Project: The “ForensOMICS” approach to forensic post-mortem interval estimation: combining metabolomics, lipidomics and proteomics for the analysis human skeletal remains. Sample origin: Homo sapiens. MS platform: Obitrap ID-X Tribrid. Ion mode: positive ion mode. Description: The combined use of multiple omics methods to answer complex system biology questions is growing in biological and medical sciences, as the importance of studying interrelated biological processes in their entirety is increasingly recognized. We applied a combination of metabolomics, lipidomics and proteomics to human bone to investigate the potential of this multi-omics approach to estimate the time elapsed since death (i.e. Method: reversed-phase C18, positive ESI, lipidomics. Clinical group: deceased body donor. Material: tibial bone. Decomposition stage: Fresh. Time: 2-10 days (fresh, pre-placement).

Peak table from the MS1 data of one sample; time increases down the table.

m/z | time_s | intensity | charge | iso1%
496.3629 | 137 | 4.3e5 | - | -
708.4198 | 138 | 1.8e6 | 1 | 44
418.3533 | 138 | 6.7e5 | 1 | 33
644.4941 | 139 | 2.2e6 | 1 | 42
887.6091 | 140 | 1.3e6 | 2 | 91
458.3482 | 140 | 1.1e6 | 1 | 42
612.4267 | 140 | 8.8e5 | 3 | 70
810.6601 | 140 | 6.1e5 | 1 | 64
627.1017 | 140 | 5.5e5 | 3 | 118
486.3794 | 140 | 4.4e5 | - | -
560.4155 | 140 | 4.2e5 | 1 | 35
931.6355 | 140 | 4.0e5 | 2 | 91
502.3166 | 140 | 2.4e6 | 1 | 29
866.0973 | 140 | 1.2e6 | 1 | 25
597.7510 | 140 | 9.9e5 | 3 | 97
507.2717 | 140 | 7.0e5 | 1 | 47
909.6218 | 140 | 6.9e5 | 2 | 89
583.7444 | 140 | 6.5e5 | - | -
450.3220 | 140 | 4.2e5 | - | -
742.5464 | 140 | 4.1e5 | - | -
508.1884 | 140 | 4.1e5 | - | -
843.5828 | 143 | 1.6e6 | 2 | 111
865.5956 | 143 | 1.6e6 | 1 | 56
666.4338 | 143 | 1.3e6 | 1 | 33
568.4004 | 143 | 1.1e6 | 3 | 103
583.0757 | 143 | 1.0e6 | 3 | 109
980.6220 | 143 | 6.6e5 | - | -
888.6119 | 143 | 6.3e5 | - | -
414.3220 | 143 | 4.7e5 | - | -
816.5715 | 143 | 4.5e5 | 1 | 45
790.5880 | 143 | 1.4e6 | - | -
822.5727 | 143 | 1.4e6 | - | -
554.0592 | 143 | 1.2e6 | - | -
814.5583 | 143 | 8.9e5 | 1 | 41
625.3228 | 143 | 8.3e5 | 1 | 38
580.2918 | 143 | 8.0e5 | - | -
1168.8477 | 143 | 7.7e5 | - | -
823.0746 | 143 | 6.2e5 | - | -
1052.7640 | 143 | 5.5e5 | - | -
1013.6520 | 143 | 5.5e5 | 1 | 62
619.4391 | 143 | 5.3e5 | 1 | 61
515.3135 | 143 | 4.9e5 | - | -
1184.8420 | 143 | 4.8e5 | - | -
586.3089 | 143 | 4.5e5 | - | -
1140.8188 | 143 | 4.2e5 | 1 | 72
534.2953 | 145 | 6.5e5 | - | -
493.2402 | 145 | 4.9e5 | - | -
554.3933 | 146 | 6.4e5 | - | -
478.3293 | 146 | 5.9e5 | - | -
553.7248 | 146 | 1.3e6 | - | -
1017.6864 | 146 | 1.3e6 | 1 | 56
399.3586 | 146 | 1.3e6 | - | -
834.6138 | 146 | 1.0e6 | - | -
904.6921 | 146 | 9.5e5 | 1 | 36
581.2960 | 146 | 9.4e5 | - | -
628.4992 | 146 | 8.9e5 | - | -
604.3725 | 146 | 8.3e5 | - | -
550.4192 | 146 | 7.8e5 | - | -
1124.8220 | 146 | 7.4e5 | 1 | 68
760.5777 | 146 | 6.5e5 | - | -
525.0430 | 146 | 6.3e5 | - | -
1169.8524 | 146 | 5.4e5 | - | -
845.0872 | 146 | 5.3e5 | - | -
791.5925 | 146 | 5.3e5 | - | -
816.6400 | 146 | 5.0e5 | - | -
749.0386 | 146 | 5.0e5 | - | -
569.0685 | 146 | 4.9e5 | - | -
674.4627 | 146 | 4.8e5 | - | -
922.6661 | 146 | 4.7e5 | - | -
993.7468 | 146 | 4.6e5 | - | -
504.3425 | 146 | 4.5e5 | - | -
832.6355 | 146 | 4.3e5 | - | -
705.0120 | 146 | 4.3e5 | - | -
1096.7911 | 146 | 4.3e5 | - | -
464.3584 | 147 | 2.5e6 | 1 | 30
746.5621 | 147 | 2.3e6 | 1 | 39
615.9565 | 147 | 2.3e6 | 2 | 46
438.3793 | 147 | 2.1e6 | - | -
593.4418 | 147 | 2.1e6 | - | -
791.5589 | 147 | 2.0e6 | 2 | 103
402.3583 | 147 | 1.9e6 | 1 | 25
424.3637 | 147 | 1.9e6 | 1 | 26
813.5719 | 147 | 1.8e6 | 2 | 80
454.2933 | 147 | 1.7e6 | 1 | 19
496.4207 | 147 | 1.6e6 | - | -
352.3213 | 147 | 1.6e6 | 1 | 30
539.0495 | 147 | 1.4e6 | 3 | 114
748.5357 | 147 | 1.4e6 | - | -
524.7086 | 147 | 1.4e6 | - | -
496.3834 | 147 | 1.3e6 | 1 | 29
660.4839 | 147 | 1.2e6 | - | -
682.4968 | 147 | 1.1e6 | 2 | 43
540.4469 | 147 | 1.1e6 | 1 | 32
452.3950 | 147 | 1.1e6 | 1 | 28
509.6987 | 147 | 9.6e5 | 3 | 129
492.3900 | 147 | 9.4e5 | - | -
857.5977 | 147 | 8.4e5 | 2 | 97
510.4365 | 147 | 7.1e5 | - | -
880.1129 | 147 | 7.1e5 | 2 | 90
399.3951 | 147 | 7.0e5 | - | -
924.6386 | 147 | 6.9e5 | - | -
948.7176 | 147 | 6.8e5 | - | -
452.3742 | 147 | 6.4e5 | 1 | 31
860.6655 | 147 | 6.1e5 | - | -
526.3134 | 147 | 5.9e5 | - | -
372.3480 | 147 | 5.9e5 | - | -
584.4363 | 147 | 5.7e5 | 1 | 42
1008.7389 | 147 | 5.7e5 | 1 | 71
901.6234 | 147 | 5.6e5 | 2 | 109
716.5517 | 147 | 5.4e5 | - | -
672.4900 | 147 | 5.4e5 | - | -
563.0685 | 147 | 5.3e5 | - | -
622.1048 | 147 | 4.9e5 | - | -
628.4635 | 147 | 4.8e5 | - | -
727.0251 | 147 | 4.7e5 | - | -
554.4255 | 147 | 4.6e5 | - | -
892.6552 | 147 | 4.5e5 | - | -
598.4523 | 147 | 4.4e5 | - | -
376.3192 | 147 | 4.4e5 | - | -
513.8886 | 147 | 4.3e5 | - | -
432.2808 | 147 | 4.2e5 | - | -
716.5163 | 147 | 4.1e5 | - | -
532.3849 | 147 | 4.0e5 | - | -
578.4134 | 147 | 3.9e5 | - | -
835.5852 | 148 | 1.4e6 | 2 | 92
533.7174 | 148 | 7.3e5 | - | -
651.4432 | 148 | 4.2e5 | - | -
560.3462 | 149 | 1.3e6 | 1 | 43
480.3088 | 149 | 1.3e6 | 1 | 31
548.3705 | 149 | 1.1e6 | 1 | 32
650.4389 | 149 | 1.0e6 | - | -
360.3628 | 149 | 9.7e5 | 1 | 33
510.4004 | 149 | 4.4e5 | - | -
708.5406 | 149 | 4.1e5 | - | -
713.0092 | 151 | 8.6e5 | - | -
354.4098 | 151 | 4.1e5 | 1 | 28
479.3561 | 152 | 5.7e5 | - | -
433.2951 | 152 | 4.7e5 | - | -
834.5811 | 153 | 4.0e5 | - | -
380.3378 | 153 | 9.0e5 | 1 | 20
695.1472 | 153 | 4.5e5 | 3 | 123
435.3108 | 153 | 4.3e5 | 1 | 27
408.3689 | 154 | 9.2e5 | 1 | 20
363.3109 | 154 | 8.8e5 | 1 | 26
420.3324 | 154 | 8.7e5 | 1 | 24
448.3637 | 154 | 7.8e5 | 1 | 29
517.3223 | 154 | 4.9e5 | - | -
506.3606 | 154 | 4.1e5 | - | -
516.3205 | 155 | 1.4e6 | - | -
680.4739 | 155 | 5.0e5 | - | -
665.7969 | 157 | 5.8e5 | 3 | 114
478.3531 | 157 | 2.1e6 | - | -
496.3636 | 157 | 1.1e6 | 1 | 40
651.4553 | 157 | 9.7e5 | - | -
457.2930 | 157 | 9.2e5 | 1 | 27
466.4107 | 157 | 8.6e5 | - | -
417.3005 | 157 | 7.5e5 | 1 | 32
712.5716 | 157 | 7.1e5 | 1 | 40
680.8064 | 157 | 6.6e5 | 3 | 76
687.4805 | 157 | 6.1e5 | 1 | 59
990.1787 | 157 | 5.6e5 | 2 | 68
582.2073 | 157 | 4.9e5 | - | -
504.3429 | 157 | 4.5e5 | - | -
364.3426 | 158 | 9.1e5 | - | -
710.5560 | 158 | 5.7e5 | 1 | 58
546.4001 | 159 | 2.1e6 | 1 | 39
651.1212 | 159 | 1.0e6 | - | -
651.7903 | 159 | 7.5e5 | - | -
989.6773 | 159 | 4.6e5 | - | -
760.5414 | 159 | 4.2e5 | - | -
438.2983 | 160 | 2.4e6 | 1 | 24
923.6370 | 160 | 1.6e6 | 2 | 104
945.6510 | 160 | 1.5e6 | 2 | 83
621.7702 | 160 | 1.4e6 | 3 | 93
472.2944 | 160 | 1.2e6 | - | -
518.3690 | 160 | 1.2e6 | 1 | 41
636.4459 | 160 | 1.1e6 | 3 | 133
628.4993 | 160 | 9.8e5 | 1 | 33
464.3139 | 160 | 7.9e5 | 1 | 24
967.6638 | 160 | 7.9e5 | 2 | 103
1124.8228 | 160 | 7.8e5 | - | -
672.5257 | 160 | 7.7e5 | 1 | 33
1168.8478 | 160 | 7.6e5 | 1 | 73
993.7468 | 160 | 5.2e5 | - | -
689.5236 | 160 | 5.2e5 | - | -
598.4893 | 160 | 4.5e5 | - | -
576.4115 | 160 | 4.4e5 | - | -
791.5930 | 160 | 4.0e5 | - | -
1096.7921 | 163 | 2.4e6 | 1 | 57
901.6248 | 163 | 1.6e6 | 2 | 93
607.0950 | 163 | 1.4e6 | 3 | 88
622.4398 | 163 | 7.5e5 | - | -
421.3527 | 163 | 4.0e5 | - | -
428.3739 | 164 | 2.0e6 | 1 | 30
592.4196 | 164 | 1.9e6 | 3 | 84
516.3897 | 164 | 7.8e5 | 1 | 30
544.4208 | 164 | 6.5e5 | 1 | 30
454.3897 | 165 | 2.2e6 | 1 | 31
577.7440 | 165 | 2.2e6 | 3 | 92
584.4733 | 165 | 1.1e6 | - | -
1080.7967 | 165 | 7.5e5 | - | -
747.5662 | 165 | 6.1e5 | - | -
554.4628 | 165 | 6.1e5 | - | -
694.4649 | 165 | 5.7e5 | 1 | 32
1047.7334 | 167 | 6.3e5 | - | -
608.3234 | 168 | 6.5e5 | 1 | 14
858.6013 | 168 | 2.0e6 | - | -
452.3951 | 168 | 1.6e6 | - | -
540.4471 | 168 | 1.3e6 | 1 | 32
703.5400 | 168 | 1.2e6 | - | -
422.3847 | 168 | 1.0e6 | 1 | 37
354.3371 | 168 | 9.8e5 | 1 | 33
834.6135 | 168 | 9.4e5 | - | -
821.5696 | 168 | 9.3e5 | 2 | 84
799.5571 | 168 | 9.3e5 | - | -
378.3586 | 168 | 9.0e5 | - | -
540.4095 | 168 | 8.6e5 | - | -
427.3898 | 168 | 8.4e5 | 1 | 23
510.4367 | 168 | 8.1e5 | - | -
358.3683 | 168 | 7.7e5 | - | -
1036.7703 | 168 | 7.1e5 | 1 | 70
878.6391 | 168 | 7.0e5 | - | -
849.6002 | 168 | 6.6e5 | 1 | 46
557.4447 | 168 | 5.7e5 | - | -
434.3457 | 168 | 5.4e5 | - | -
535.4221 | 168 | 5.3e5 | 1 | 38
399.3951 | 168 | 5.2e5 | 1 | 41
1081.8006 | 168 | 5.2e5 | - | -
949.7216 | 168 | 4.9e5 | - | -
400.2371 | 168 | 4.8e5 | - | -
772.6146 | 168 | 4.4e5 | 1 | 51
533.7179 | 172 | 2.2e6 | 3 | 93
469.3611 | 172 | 1.6e6 | 2 | 55
430.3894 | 172 | 1.3e6 | 1 | 27
686.5552 | 172 | 6.3e5 | 1 | 51
369.3846 | 172 | 5.5e5 | - | -
519.0427 | 173 | 1.6e6 | 3 | 102
663.4804 | 173 | 8.2e5 | - | -
400.3790 | 173 | 5.5e5 | - | -
483.3278 | 175 | 9.8e5 | - | -
528.4260 | 176 | 1.1e6 | 1 | 32
837.6017 | 176 | 6.2e5 | 1 | 48
761.5478 | 176 | 5.7e5 | 2 | 61
756.5310 | 176 | 5.5e5 | 1 | 30
1124.8220 | 176 | 7.8e5 | - | -
992.7423 | 176 | 7.3e5 | - | -
1036.7695 | 176 | 6.9e5 | - | -
739.5361 | 176 | 5.9e5 | 2 | 58
1168.8484 | 176 | 5.6e5 | - | -
668.5456 | 176 | 5.4e5 | - | -
904.6917 | 176 | 5.3e5 | - | -
645.4978 | 176 | 5.2e5 | - | -
504.3676 | 176 | 5.1e5 | - | -
1096.7913 | 176 | 4.8e5 | - | -
1140.8169 | 176 | 4.7e5 | 1 | 45
923.6362 | 176 | 4.3e5 | - | -
1081.7999 | 176 | 4.2e5 | - | -
568.4779 | 176 | 4.1e5 | 1 | 37
678.4698 | 176 | 4.0e5 | 1 | 54
385.3795 | 177 | 1.1e6 | 1 | 32
508.3759 | 180 | 7.9e5 | - | -
628.1943 | 180 | 6.4e5 | 1 | 42
554.4411 | 180 | 5.9e5 | - | -
788.5428 | 181 | 6.4e5 | - | -
656.2261 | 181 | 5.3e5 | 1 | 60
717.5223 | 182 | 7.9e5 | 2 | 72
673.4976 | 182 | 1.8e6 | 2 | 65
745.5860 | 182 | 1.7e6 | - | -
756.0320 | 182 | 1.5e6 | - | -
694.5608 | 182 | 1.3e6 | 1 | 44
367.3325 | 182 | 1.3e6 | - | -
466.4103 | 182 | 1.3e6 | - | -
695.5100 | 182 | 1.2e6 | 2 | 77
948.7166 | 182 | 9.9e5 | - | -
408.3687 | 182 | 9.8e5 | - | -
778.0447 | 182 | 9.7e5 | - | -
800.0583 | 182 | 9.3e5 | - | -
710.5557 | 182 | 9.2e5 | 1 | 46
666.5300 | 182 | 9.1e5 | 1 | 35
822.0709 | 182 | 8.8e5 | - | -
672.4910 | 182 | 8.1e5 | - | -
698.5192 | 182 | 8.0e5 | 1 | 41
610.4670 | 182 | 7.7e5 | - | -
668.4813 | 182 | 7.4e5 | 2 | 44
860.6652 | 182 | 6.9e5 | 1 | 70
828.6177 | 182 | 6.7e5 | 1 | 57
640.5146 | 182 | 6.4e5 | 1 | 32
671.4872 | 182 | 6.4e5 | - | -
393.2070 | 182 | 6.1e5 | - | -
554.4629 | 182 | 6.0e5 | - | -
844.0837 | 182 | 5.9e5 | - | -
685.5431 | 182 | 5.9e5 | - | -
436.3997 | 182 | 5.7e5 | - | -
687.4808 | 182 | 5.6e5 | - | -
586.4673 | 182 | 5.4e5 | 1 | 53
702.5009 | 182 | 5.4e5 | - | -
716.5190 | 182 | 5.2e5 | - | -
735.0219 | 182 | 5.1e5 | - | -
692.5447 | 182 | 5.0e5 | - | -
636.4463 | 182 | 4.8e5 | - | -
887.6095 | 182 | 4.8e5 | - | -
713.5742 | 182 | 4.8e5 | - | -
898.6599 | 182 | 4.7e5 | - | -
622.1047 | 182 | 4.6e5 | - | -
504.3898 | 182 | 4.6e5 | - | -
607.7629 | 182 | 4.6e5 | - | -
532.4206 | 182 | 4.5e5 | - | -
462.3947 | 182 | 4.4e5 | - | -
746.5265 | 182 | 4.3e5 | - | -
872.6433 | 182 | 4.1e5 | 1 | 62
816.5734 | 185 | 7.5e5 | 1 | 81
651.4832 | 185 | 7.0e5 | 2 | 60
714.5143 | 185 | 5.4e5 | 1 | 43
740.5306 | 185 | 4.9e5 | - | -
882.6646 | 185 | 4.7e5 | 1 | 43
858.5969 | 185 | 4.7e5 | - | -
778.5467 | 185 | 4.6e5 | - | -
670.4877 | 185 | 4.5e5 | - | -
850.6119 | 185 | 4.0e5 | - | -
816.6404 | 185 | 3.9e5 | - | -
524.4520 | 185 | 3.9e5 | - | -
530.4050 | 186 | 6.8e5 | 1 | 28
558.4366 | 186 | 6.7e5 | 1 | 46
535.3605 | 186 | 4.6e5 | - | -
466.3295 | 187 | 1.8e6 | 1 | 29
393.3483 | 187 | 7.0e5 | - | -
700.5570 | 189 | 1.3e6 | 1 | 38
521.3816 | 189 | 1.0e6 | 1 | 31
495.3665 | 189 | 9.3e5 | 1 | 26
518.4413 | 189 | 5.6e5 | - | -
523.3605 | 189 | 2.1e6 | - | -
518.4052 | 189 | 2.0e6 | 1 | 34
629.4696 | 189 | 4.4e5 | 2 | 58
546.4361 | 190 | 2.2e6 | 1 | 47
483.3692 | 190 | 8.7e5 | 1 | 40
854.6334 | 190 | 6.1e5 | - | -
549.3762 | 190 | 1.9e6 | 1 | 43
1173.8040 | 190 | 5.2e5 | 1 | 59
674.4833 | 191 | 5.3e5 | - | -
674.5189 | 191 | 5.2e5 | - | -
754.5453 | 191 | 4.4e5 | - | -
617.5137 | 191 | 4.0e5 | - | -
656.5310 | 192 | 1.1e6 | 1 | 48
544.4574 | 192 | 1.1e6 | 1 | 39
545.4241 | 192 | 1.0e6 | - | -
675.5182 | 192 | 4.6e5 | - | -
1129.7785 | 193 | 4.2e5 | - | -
573.4552 | 194 | 1.3e6 | 1 | 20
509.3837 | 194 | 9.5e5 | - | -
516.4259 | 194 | 6.5e5 | 1 | 32
728.5301 | 194 | 5.0e5 | - | -
585.4432 | 194 | 4.7e5 | 2 | 59
612.5044 | 196 | 9.1e5 | 1 | 32
818.5866 | 196 | 4.5e5 | - | -
666.4990 | 197 | 6.8e5 | - | -
665.4606 | 198 | 8.4e5 | 1 | 38
663.4802 | 198 | 4.4e5 | - | -
665.4962 | 199 | 1.8e6 | - | -
716.5293 | 199 | 1.8e6 | 1 | 43
688.5335 | 199 | 1.6e6 | 1 | 34
1041.7258 | 199 | 9.8e5 | 1 | 68
693.4545 | 199 | 9.7e5 | 1 | 40
1085.7523 | 199 | 8.9e5 | 1 | 47
660.5056 | 199 | 8.4e5 | 1 | 47
575.4130 | 199 | 5.1e5 | - | -
531.3866 | 199 | 4.9e5 | - | -
517.3713 | 199 | 4.8e5 | - | -
552.4019 | 199 | 4.1e5 | - | -
688.4988 | 200 | 2.2e6 | - | -
714.5509 | 200 | 1.1e6 | 1 | 45
542.4417 | 200 | 8.6e5 | 1 | 32
742.5460 | 200 | 8.0e5 | 1 | 47
782.5765 | 200 | 5.4e5 | 1 | 45
691.4753 | 200 | 4.9e5 | 1 | 36
480.4262 | 200 | 4.7e5 | - | -
1096.7917 | 200 | 4.0e5 | - | -
568.4782 | 201 | 8.3e5 | - | -
541.4169 | 201 | 4.2e5 | - | -
368.3166 | 201 | 6.8e5 | 1 | 32
660.5408 | 203 | 1.6e6 | 1 | 37
688.5709 | 204 | 1.7e6 | 1 | 43
714.5144 | 204 | 1.3e6 | 1 | 51
502.4107 | 204 | 1.1e6 | 1 | 31
843.5867 | 204 | 6.7e5 | - | -
682.5256 | 204 | 6.4e5 | 1 | 60
902.1258 | 204 | 6.3e5 | - | -
698.5910 | 204 | 6.2e5 | - | -
364.3424 | 204 | 5.9e5 | - | -
997.6980 | 204 | 5.6e5 | 1 | 56
713.5740 | 204 | 5.3e5 | - | -
467.3738 | 204 | 5.3e5 | - | -
791.5931 | 204 | 5.2e5 | - | -
463.3787 | 204 | 4.6e5 | - | -
519.4055 | 204 | 4.3e5 | 2 | 63
636.4465 | 204 | 4.1e5 | - | -
507.3659 | 205 | 8.6e5 | - | -
394.3320 | 205 | 4.1e5 | - | -
691.5115 | 206 | 2.4e6 | 1 | 45
727.0251 | 206 | 4.0e5 | - | -
792.0611 | 207 | 1.9e6 | - | -
